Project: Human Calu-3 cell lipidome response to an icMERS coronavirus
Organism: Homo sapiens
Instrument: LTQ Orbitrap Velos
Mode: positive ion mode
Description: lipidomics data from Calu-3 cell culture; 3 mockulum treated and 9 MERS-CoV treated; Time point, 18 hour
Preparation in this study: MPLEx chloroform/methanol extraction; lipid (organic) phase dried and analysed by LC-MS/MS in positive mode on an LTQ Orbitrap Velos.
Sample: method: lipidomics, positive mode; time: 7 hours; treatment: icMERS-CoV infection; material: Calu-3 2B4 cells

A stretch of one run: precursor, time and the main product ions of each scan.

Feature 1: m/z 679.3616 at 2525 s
{"data": {"184.0782": 34, "591.4418": 18, "619.4976": 41, "620.5786": 19, "621.6313": 44, "644.9421": 22, "660.6984": 33, "661.5725": 100, "662.6001": 66, "670.8067": 23}}

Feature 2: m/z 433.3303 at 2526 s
{"data": {"85.0459": 53, "99.0414": 27, "127.0276": 79, "141.0199": 90, "148.9525": 19, "275.1086": 90, "289.0772": 100, "293.1615": 30, "307.1855": 34, "415.4071": 4}}

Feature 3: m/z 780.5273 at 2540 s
{"data": {"103.8571": 4, "126.9851": 4, "146.9815": 8, "148.8492": 4, "184.0735": 100, "211.9117": 4, "346.7477": 4, "597.4887": 13, "651.7678": 5, "721.4814": 4}}

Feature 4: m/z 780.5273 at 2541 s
{"data": {"184.0782": 18, "364.3737": 19, "597.6666": 20, "621.4768": 20, "639.6423": 40, "650.5438": 22, "721.6514": 100, "737.3548": 23, "762.6523": 90, "763.5854": 17}}

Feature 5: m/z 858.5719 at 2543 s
{"data": {"93.9020": 3, "103.9848": 3, "105.9752": 3, "184.0735": 57, "283.0194": 100, "284.0223": 16, "575.5090": 3, "576.5076": 24, "588.1476": 3, "595.3341": 3}}

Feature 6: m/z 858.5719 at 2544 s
{"data": {"283.0221": 100, "503.4416": 26, "576.5586": 45, "598.6320": 54, "659.8996": 34, "673.7056": 45, "771.5988": 22, "799.6992": 24, "840.8875": 29, "841.8005": 25}}

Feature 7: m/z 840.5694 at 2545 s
{"data": {"184.0736": 49, "207.9985": 100, "416.0278": 13, "434.2739": 15, "437.2032": 37, "438.2048": 21, "495.2184": 15, "633.5862": 24, "655.5605": 23, "785.9811": 13}}

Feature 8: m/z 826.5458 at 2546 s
{"data": {"120.9665": 5, "124.0366": 5, "184.0735": 100, "222.0145": 24, "254.9618": 4, "264.9102": 4, "442.2403": 4, "605.5525": 15, "627.5365": 8, "669.8574": 4}}

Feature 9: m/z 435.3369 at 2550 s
{"data": {"85.0167": 37, "127.0676": 57, "128.0028": 34, "141.0960": 52, "142.0328": 37, "276.1205": 54, "277.2119": 47, "291.1447": 57, "377.4169": 69, "417.4014": 100}}

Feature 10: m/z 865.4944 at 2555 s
{"data": {"124.9378": 1, "176.9926": 2, "373.2128": 1, "463.2204": 10, "481.2303": 8, "509.2045": 16, "527.2150": 10, "537.2576": 1, "583.2407": 1, "865.4966": 100}}

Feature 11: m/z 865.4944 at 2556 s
{"data": {"463.2393": 51, "464.2531": 5, "481.3866": 3, "509.2460": 100, "510.2546": 13, "527.2692": 7, "847.7688": 3}}

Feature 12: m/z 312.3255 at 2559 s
{"data": {"95.1316": 23, "164.1393": 35, "180.8249": 18, "238.2801": 25, "252.1841": 31, "253.2495": 25, "266.2025": 16, "269.1880": 21, "294.2698": 100, "295.2557": 29}}

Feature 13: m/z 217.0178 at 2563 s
{"data": {"114.0707": 14, "129.0814": 18, "154.9930": 60, "157.0971": 100, "158.1668": 12, "161.1090": 19, "173.0441": 71, "174.9436": 12, "198.1671": 17, "199.0917": 74}}

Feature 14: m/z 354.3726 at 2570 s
{"data": {"103.0189": 65, "175.0259": 32, "256.3121": 4, "267.0957": 5, "312.3439": 17, "318.3814": 10, "335.4139": 10, "336.3229": 31, "337.2401": 16, "354.3707": 100}}

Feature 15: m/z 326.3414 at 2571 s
{"data": {"251.0510": 54, "266.1901": 19, "267.2673": 23, "270.2567": 10, "272.2453": 10, "290.3236": 17, "291.2910": 14, "298.3120": 13, "308.2137": 100, "309.1942": 36}}

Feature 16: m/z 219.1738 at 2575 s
{"data": {"106.9772": 21, "123.1544": 18, "145.1776": 75, "158.8711": 32, "163.1809": 48, "177.9753": 31, "191.0851": 41, "200.7663": 100, "202.0287": 63, "203.0695": 29}}

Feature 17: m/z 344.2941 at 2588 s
{"data": {"140.0516": 8, "243.1419": 9, "248.1817": 9, "260.2955": 10, "283.1302": 9, "297.2987": 9, "326.3214": 41, "327.3152": 76, "329.3175": 100, "330.3495": 39}}

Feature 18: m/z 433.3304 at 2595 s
{"data": {"85.0101": 44, "99.0104": 22, "127.0012": 66, "141.0139": 79, "148.9132": 30, "275.0282": 100, "289.0595": 94, "293.0909": 27, "307.1242": 23, "415.3542": 3}}

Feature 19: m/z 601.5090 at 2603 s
{"data": {"157.0968": 3, "204.2127": 3, "269.2845": 5, "270.2675": 3, "313.2692": 48, "314.2766": 100, "315.2711": 56, "343.3145": 3, "583.6212": 16, "584.4670": 4}}

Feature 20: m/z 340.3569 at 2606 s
{"data": {"95.1076": 17, "109.0666": 27, "151.1357": 14, "248.1858": 70, "265.3341": 15, "266.1997": 83, "304.1572": 17, "305.3308": 17, "322.2867": 100, "323.2724": 35}}

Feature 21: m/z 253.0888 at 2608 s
{"data": {"59.0131": 39, "125.1105": 9, "193.0021": 32, "194.9795": 82, "196.2323": 18, "207.2052": 9, "210.9883": 63, "217.2511": 13, "235.1127": 100, "236.1611": 12}}

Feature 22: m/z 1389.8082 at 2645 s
{"data": {"366.1762": 29, "512.1672": 32, "517.1852": 25, "860.7225": 24, "1063.9103": 37, "1105.3710": 40, "1266.8223": 24, "1329.4673": 30, "1371.8057": 100, "1372.8469": 20}}

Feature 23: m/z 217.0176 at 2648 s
{"data": {"114.0483": 8, "129.0365": 5, "155.1311": 64, "157.0321": 100, "161.1413": 7, "173.1729": 36, "175.0423": 9, "175.9853": 10, "189.0846": 5, "199.0435": 74}}

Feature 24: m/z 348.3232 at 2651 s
{"data": {"230.2540": 17, "278.3026": 23, "287.1925": 17, "288.2453": 36, "289.2392": 14, "292.2066": 15, "320.3061": 33, "330.3142": 100, "331.2133": 27, "340.3021": 30}}

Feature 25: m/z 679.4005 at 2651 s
{"data": {"125.0005": 2, "184.0735": 100, "185.0770": 33, "186.0781": 27, "187.0813": 7, "340.3584": 4, "621.3477": 49}}

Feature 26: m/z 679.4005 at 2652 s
{"data": {"184.0333": 22, "185.0236": 6, "185.9956": 8, "340.3621": 7, "619.3652": 4, "621.4518": 100, "623.5307": 3, "660.7328": 5, "661.6656": 13, "662.7245": 10}}

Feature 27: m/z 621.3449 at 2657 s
{"data": {"225.0680": 11, "229.0994": 8, "239.0838": 9, "271.2065": 4, "279.1149": 4, "337.1935": 6, "415.1807": 22, "453.1232": 4, "509.1859": 8, "621.3500": 100}}

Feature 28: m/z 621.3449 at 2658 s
{"data": {"225.0200": 17, "229.0845": 11, "239.0393": 18, "271.1666": 10, "335.1842": 12, "337.2070": 15, "415.2190": 100, "433.2107": 8, "509.2293": 34, "565.2897": 79}}

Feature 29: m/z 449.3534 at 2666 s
{"data": {"86.0638": 18, "99.0005": 19, "141.0265": 62, "142.0120": 45, "149.0542": 16, "290.2358": 28, "291.2342": 35, "307.1858": 18, "308.2120": 77, "309.2680": 100}}

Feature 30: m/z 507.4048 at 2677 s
{"data": {"225.0350": 6, "253.2165": 10, "283.2845": 4, "409.2720": 24, "447.2827": 14, "449.4817": 10, "471.5089": 9, "488.5232": 9, "489.4577": 100, "490.3290": 18}}

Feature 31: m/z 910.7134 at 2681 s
{"data": {"283.0910": 18, "628.6364": 12, "648.7812": 32, "649.6572": 39, "650.7292": 100, "651.7490": 10, "700.7887": 13, "711.8185": 9, "892.8858": 23, "893.8047": 12}}

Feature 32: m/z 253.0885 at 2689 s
{"data": {"168.9041": 9, "179.0865": 9, "193.0446": 46, "195.0229": 97, "196.0557": 25, "207.1717": 11, "210.9821": 73, "217.2159": 22, "235.2711": 100, "236.2383": 26}}

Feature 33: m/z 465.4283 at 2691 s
{"data": {"111.0647": 3, "125.0924": 3, "281.2137": 3, "295.2635": 3, "297.2322": 4, "357.3334": 5, "375.3891": 55, "393.3652": 100, "411.3515": 28, "447.4040": 7}}

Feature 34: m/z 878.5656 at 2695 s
{"data": {"287.0558": 100, "577.6668": 36, "605.7256": 32, "700.6144": 25, "791.5437": 73, "792.6476": 29, "818.7451": 34, "819.7349": 29, "860.7166": 94, "861.6869": 35}}

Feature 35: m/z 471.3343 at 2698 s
{"data": {"171.0122": 5, "329.1978": 48, "330.1895": 100, "331.2657": 13, "440.5070": 6, "453.4343": 10}}

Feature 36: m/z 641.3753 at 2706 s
{"data": {"194.9716": 3, "495.5040": 16, "517.5190": 100, "564.6784": 2, "583.5162": 2, "585.5493": 3, "623.5160": 8, "624.5815": 8}}

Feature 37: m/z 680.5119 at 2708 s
{"data": {"184.0736": 100, "185.0773": 27, "186.0780": 13}}

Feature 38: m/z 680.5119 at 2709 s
{"data": {"183.9957": 100, "185.0098": 28, "186.0015": 12}}

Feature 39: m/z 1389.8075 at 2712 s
{"data": {"628.4393": 23, "687.7773": 29, "769.3770": 32, "858.2263": 26, "860.5627": 22, "869.5125": 26, "1139.1621": 34, "1228.8081": 27, "1372.0453": 100, "1373.0560": 26}}

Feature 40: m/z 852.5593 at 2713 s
{"data": {"184.0099": 19, "406.4105": 33, "579.5627": 16, "653.7144": 18, "667.6131": 27, "765.5394": 100, "766.5311": 21, "767.6609": 31, "794.9357": 12, "834.7026": 51}}

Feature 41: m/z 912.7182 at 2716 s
{"data": {"287.0290": 31, "651.6990": 40, "652.5821": 100, "701.6734": 29, "825.8064": 54, "827.7319": 46, "839.7788": 27, "852.7836": 38, "854.1697": 79, "894.6718": 94}}

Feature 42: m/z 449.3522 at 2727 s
{"data": {"85.0058": 39, "98.9810": 31, "141.0526": 100, "142.0665": 76, "289.1740": 27, "290.1444": 57, "291.1437": 71, "308.1974": 42, "309.1710": 51, "431.4876": 34}}

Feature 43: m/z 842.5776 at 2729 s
{"data": {"184.1132": 30, "262.3014": 76, "469.4919": 27, "500.5637": 100, "518.6838": 57, "657.8030": 33, "680.7194": 67, "741.6702": 56, "783.6921": 26, "824.8522": 55}}

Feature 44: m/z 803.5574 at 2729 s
{"data": {"184.0737": 82, "185.0771": 5, "219.1748": 100, "220.1782": 75, "221.1816": 18, "726.3631": 2, "785.4421": 2}}

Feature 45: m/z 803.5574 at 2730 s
{"data": {"203.0547": 7, "204.0757": 5, "219.1173": 100, "220.0889": 79, "221.0797": 20, "561.3460": 4, "729.4857": 3, "730.4344": 8, "785.5791": 8, "786.5057": 24}}

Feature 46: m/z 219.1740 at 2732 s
{"data": {"83.1029": 6, "158.1433": 7, "163.0661": 7, "172.9412": 3, "177.1554": 4, "184.0985": 5, "201.2317": 14, "202.0317": 6, "203.1035": 100, "204.1062": 11}}

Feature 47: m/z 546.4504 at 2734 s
{"data": {"307.1717": 2, "335.2766": 2, "345.2629": 3, "346.2262": 2, "445.9205": 4, "447.3201": 100, "527.4976": 11, "528.4571": 23, "529.4005": 37}}

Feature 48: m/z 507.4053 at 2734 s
{"data": {"95.0854": 100, "109.1012": 76, "123.0803": 43, "123.1170": 67, "137.1323": 57, "165.1642": 42, "243.0178": 53, "273.0674": 34, "429.1252": 34, "489.4745": 45}}

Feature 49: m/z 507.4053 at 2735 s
{"data": {"253.1500": 7, "409.3475": 9, "435.5133": 9, "447.3693": 9, "449.2018": 7, "451.2396": 14, "461.5064": 7, "471.4751": 15, "489.5040": 100, "490.5060": 11}}

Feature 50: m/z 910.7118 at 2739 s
{"data": {"283.0915": 18, "284.1019": 33, "463.3803": 14, "474.1711": 57, "628.7618": 31, "648.5285": 49, "649.6779": 49, "650.6968": 100, "692.5794": 40, "892.6670": 13}}

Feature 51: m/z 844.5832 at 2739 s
{"data": {"152.9250": 4, "184.0740": 16, "195.0029": 3, "238.1678": 4, "252.2691": 12, "264.2691": 100, "282.2803": 9, "504.5195": 6, "541.4804": 4, "842.5334": 3}}

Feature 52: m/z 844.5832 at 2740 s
{"data": {"264.2178": 91, "502.5519": 87, "504.5740": 21, "520.5155": 98, "659.6089": 100, "724.7048": 45, "743.6908": 13, "785.5320": 11, "788.5498": 12, "826.7767": 16}}

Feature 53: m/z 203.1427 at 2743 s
{"data": {"73.0698": 19, "121.1262": 27, "123.1242": 15, "133.1593": 23, "145.0578": 29, "157.1046": 16, "161.0744": 17, "161.9205": 13, "173.1058": 24, "185.1566": 100}}

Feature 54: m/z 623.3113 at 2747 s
{"data": {"249.2037": 8, "267.2129": 100, "321.9501": 63, "511.3755": 8, "563.5569": 7, "565.6537": 5, "567.4205": 18, "604.4741": 19, "605.6724": 39, "606.3629": 100}}

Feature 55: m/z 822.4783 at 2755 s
{"data": {"386.2693": 14, "460.3169": 7, "483.3147": 20, "484.3228": 16, "604.4081": 38, "623.6119": 100, "637.7513": 10, "724.7205": 8, "763.6738": 11, "804.5789": 25}}

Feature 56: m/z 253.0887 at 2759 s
{"data": {"59.0276": 49, "175.0966": 7, "193.0441": 34, "194.9966": 100, "196.2102": 20, "207.2524": 10, "211.0681": 47, "217.1422": 16, "235.1733": 63, "236.0828": 10}}

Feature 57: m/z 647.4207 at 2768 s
{"data": {"479.2355": 6, "535.2982": 54, "591.3601": 100, "647.4235": 85}}

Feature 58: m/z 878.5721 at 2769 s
{"data": {"184.0736": 29, "286.9901": 5, "341.0892": 3, "463.2245": 5, "465.1965": 3, "638.8193": 3, "708.5167": 3, "788.2547": 3, "791.4571": 32, "793.4966": 100}}

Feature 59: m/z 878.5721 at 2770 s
{"data": {"286.9648": 31, "605.6747": 9, "618.6239": 23, "791.6538": 48, "792.6557": 12, "793.6150": 100, "794.6572": 8, "860.1830": 6, "860.8297": 10, "861.8372": 10}}

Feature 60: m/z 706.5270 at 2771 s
{"data": {"125.0001": 2, "184.0735": 100, "185.0772": 22, "186.0778": 11}}

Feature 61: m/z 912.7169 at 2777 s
{"data": {"286.9628": 100, "651.4611": 11, "652.6979": 50, "726.6091": 30, "727.5825": 12, "793.5558": 29, "825.6733": 12, "894.4807": 16, "895.4837": 9, "912.7271": 20}}

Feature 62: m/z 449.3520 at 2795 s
{"data": {"85.0686": 35, "99.0686": 35, "141.1033": 88, "142.1035": 77, "148.9666": 21, "289.2993": 38, "290.1997": 91, "291.1936": 100, "309.2546": 25, "431.4836": 38}}

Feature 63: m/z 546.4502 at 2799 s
{"data": {"403.3158": 2, "447.3660": 100, "486.5563": 2, "510.4566": 4, "527.5758": 10, "528.5270": 31, "529.4477": 32}}

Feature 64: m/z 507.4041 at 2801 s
{"data": {"224.9958": 5, "253.0835": 5, "447.5260": 9, "448.4714": 7, "451.3564": 7, "465.8224": 5, "471.5751": 9, "488.5091": 6, "489.4928": 100, "490.4536": 14}}

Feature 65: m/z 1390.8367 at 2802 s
{"data": {"512.3594": 26, "521.6661": 30, "633.5369": 29, "850.7347": 27, "1124.3654": 42, "1194.0389": 30, "1319.9236": 100, "1320.8265": 55, "1321.4751": 34, "1333.8098": 29}}

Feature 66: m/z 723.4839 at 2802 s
{"data": {"146.9821": 41, "184.0733": 7, "280.2626": 3, "500.4821": 10, "540.4752": 100, "664.4658": 4}}

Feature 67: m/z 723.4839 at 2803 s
{"data": {"362.2288": 2, "540.5290": 6, "664.5168": 100}}

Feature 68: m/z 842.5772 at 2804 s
{"data": {"184.0525": 12, "463.3278": 15, "487.1823": 13, "518.7496": 12, "657.6627": 16, "741.5420": 100, "768.4941": 26, "783.6938": 12, "824.5480": 33, "825.4918": 9}}

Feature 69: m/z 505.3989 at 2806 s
{"data": {"166.0438": 18, "217.1050": 12, "323.2804": 17, "424.0188": 13, "448.5002": 16, "459.6761": 20, "486.4740": 25, "487.5384": 100, "488.5514": 15, "496.8592": 44}}

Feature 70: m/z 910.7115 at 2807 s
{"data": {"283.0784": 31, "628.7445": 20, "648.7419": 49, "649.6985": 47, "650.7005": 100, "726.6417": 33, "850.8967": 18, "883.5123": 21, "892.6119": 42, "893.7006": 20}}

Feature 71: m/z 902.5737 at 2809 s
{"data": {"106.1165": 31, "164.8590": 28, "184.0727": 100, "202.1397": 34, "254.2664": 32, "371.4460": 28, "511.2989": 29, "708.9321": 53, "736.1356": 32, "820.5211": 61}}

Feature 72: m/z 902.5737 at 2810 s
{"data": {"455.3365": 64, "456.3532": 89, "469.3361": 100, "470.3783": 99, "603.7430": 28, "612.5600": 18, "843.5728": 18, "883.9512": 17, "884.7185": 56, "885.5557": 18}}

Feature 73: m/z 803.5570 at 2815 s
{"data": {"104.9126": 2, "125.0001": 3, "184.0734": 100, "185.0773": 9, "219.1745": 21, "220.1776": 19, "221.1804": 2}}

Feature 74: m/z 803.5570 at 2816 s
{"data": {"184.0407": 19, "203.0681": 7, "219.0685": 100, "220.1054": 74, "221.1833": 12, "743.4593": 8, "744.5017": 9, "784.8327": 6, "785.7206": 21, "786.5188": 30}}

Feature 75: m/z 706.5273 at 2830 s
{"data": {"184.0735": 100, "185.0772": 24, "186.0780": 11, "706.5321": 4}}

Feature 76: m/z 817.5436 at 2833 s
{"data": {"203.0639": 8, "219.0865": 100, "526.2060": 12, "576.2294": 14, "632.3347": 22, "688.3650": 32, "743.0023": 4, "744.4129": 65, "799.6526": 9, "800.5886": 4}}

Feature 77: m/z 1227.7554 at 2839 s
{"data": {"491.4307": 38, "606.5901": 41, "726.6531": 45, "727.7010": 50, "844.6810": 41, "871.4711": 41, "1008.6301": 38, "1168.2592": 98, "1191.7358": 97, "1210.0450": 100}}

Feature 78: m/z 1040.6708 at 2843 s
{"data": {"264.3201": 3, "518.5294": 5, "536.5255": 38, "554.6470": 7, "698.6926": 5, "860.5699": 28, "878.7183": 5, "966.5201": 3, "980.8033": 5, "1022.6985": 100}}

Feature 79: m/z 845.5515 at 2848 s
{"data": {"184.0732": 28, "264.2689": 52, "265.2724": 36, "283.0194": 100, "341.3052": 37, "407.2546": 20, "459.2501": 24, "505.2330": 72, "507.2498": 39, "563.5032": 20}}

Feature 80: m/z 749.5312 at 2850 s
{"data": {"103.0967": 3, "184.0736": 100, "185.0772": 13, "362.2748": 3, "388.2706": 3, "564.5073": 12, "566.4882": 3, "749.5420": 6}}

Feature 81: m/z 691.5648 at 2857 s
{"data": {"124.9999": 3, "184.0735": 100, "185.0772": 29, "186.0779": 12}}

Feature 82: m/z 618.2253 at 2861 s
{"data": {"293.1888": 8, "334.2963": 8, "352.2512": 9, "557.4651": 8, "560.6906": 13, "583.5118": 12, "598.6948": 9, "599.6055": 94, "600.5790": 100, "601.5194": 22}}

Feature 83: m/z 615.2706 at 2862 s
{"data": {"239.1930": 35, "240.2647": 12, "241.2546": 13, "327.3461": 12, "340.0771": 12, "341.0793": 11, "342.0451": 21, "580.6360": 2, "596.8830": 9, "598.2064": 100}}

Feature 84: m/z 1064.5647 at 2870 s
{"data": {"753.2184": 4, "900.7543": 9, "901.6832": 100, "902.7428": 47, "903.6793": 6, "914.3444": 5, "979.4520": 5, "988.7039": 6, "996.5103": 4, "1029.8284": 5}}

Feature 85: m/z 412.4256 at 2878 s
{"data": {"123.0902": 15, "218.1015": 19, "272.2090": 14, "298.3293": 12, "300.3596": 100, "301.2809": 88, "354.3771": 15, "366.4490": 13, "377.4418": 65, "395.3774": 83}}

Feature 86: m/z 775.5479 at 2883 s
{"data": {"125.0000": 3, "184.0736": 100, "185.0772": 10, "339.2899": 11, "576.5052": 2, "590.5228": 4}}

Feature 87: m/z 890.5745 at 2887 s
{"data": {"122.8314": 4, "184.0742": 14, "265.2568": 4, "286.9908": 100, "287.9945": 19, "392.3199": 4, "598.7445": 4, "677.2863": 4, "803.5610": 6, "807.1656": 4}}

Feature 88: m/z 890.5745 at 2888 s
{"data": {"286.9175": 100, "288.0023": 14, "585.7617": 11, "608.3603": 8, "789.5412": 10, "803.7802": 16, "808.6799": 8, "872.1815": 9, "872.9246": 21, "873.7707": 8}}

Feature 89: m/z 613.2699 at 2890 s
{"data": {"157.1777": 2, "203.2202": 2, "239.1823": 54, "269.2284": 8, "327.3163": 100, "340.0029": 30, "381.3444": 2, "594.6205": 4, "595.6702": 20, "596.3013": 69}}

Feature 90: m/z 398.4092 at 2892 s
{"data": {"199.1582": 5, "268.3185": 15, "272.2280": 6, "299.0988": 33, "309.3356": 11, "310.3098": 17, "338.2652": 10, "354.4029": 7, "380.3571": 100, "381.3127": 42}}

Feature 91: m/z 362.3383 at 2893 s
{"data": {"123.1624": 9, "181.1800": 10, "210.1768": 13, "302.3139": 9, "304.3411": 10, "318.2949": 9, "320.2664": 11, "344.3369": 100, "345.3611": 18, "346.2561": 8}}

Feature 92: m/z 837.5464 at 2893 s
{"data": {"146.9817": 19, "184.0735": 100, "185.0761": 14, "339.2899": 37, "345.1811": 19, "479.1581": 13, "481.1688": 52, "499.1818": 12, "569.4545": 27, "652.5352": 14}}

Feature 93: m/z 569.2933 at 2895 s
{"data": {"401.1075": 19, "457.1699": 100, "513.2325": 16}}

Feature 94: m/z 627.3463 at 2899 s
{"data": {"203.1045": 40, "239.1772": 34, "297.2437": 35, "313.2611": 76, "339.3011": 75, "341.3633": 90, "342.3160": 83, "371.2687": 100, "608.6841": 42, "609.6583": 66}}

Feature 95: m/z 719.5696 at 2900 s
{"data": {"183.9820": 100, "701.5598": 18, "719.5751": 2}}

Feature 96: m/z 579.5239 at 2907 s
{"data": {"239.1677": 47, "240.1607": 37, "247.1971": 20, "248.1783": 18, "265.1859": 100, "266.1892": 96, "321.2782": 16, "322.2654": 18, "504.5151": 29, "579.5279": 36}}

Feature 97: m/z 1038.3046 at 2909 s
{"data": {"340.0798": 12, "636.4344": 4, "664.3547": 100, "682.3322": 49, "1021.1314": 4}}

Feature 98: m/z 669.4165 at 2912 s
{"data": {"283.2456": 19, "475.1504": 17, "545.5800": 11, "569.4556": 16, "593.5828": 14, "611.5480": 100, "613.4899": 16, "624.5568": 10, "650.7387": 17, "651.6850": 75}}

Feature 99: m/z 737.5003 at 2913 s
{"data": {"171.1386": 10, "172.1411": 4, "184.0736": 100, "185.0772": 22, "186.0797": 6, "311.2965": 8, "312.2968": 4, "554.4880": 10, "596.4617": 4, "683.2468": 4}}

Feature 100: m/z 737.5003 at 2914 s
{"data": {"183.9511": 47, "465.3157": 12, "482.4261": 100, "483.3826": 95, "552.4446": 27, "596.5320": 48, "677.5261": 23, "678.5073": 31, "679.5037": 20, "719.3691": 43}}
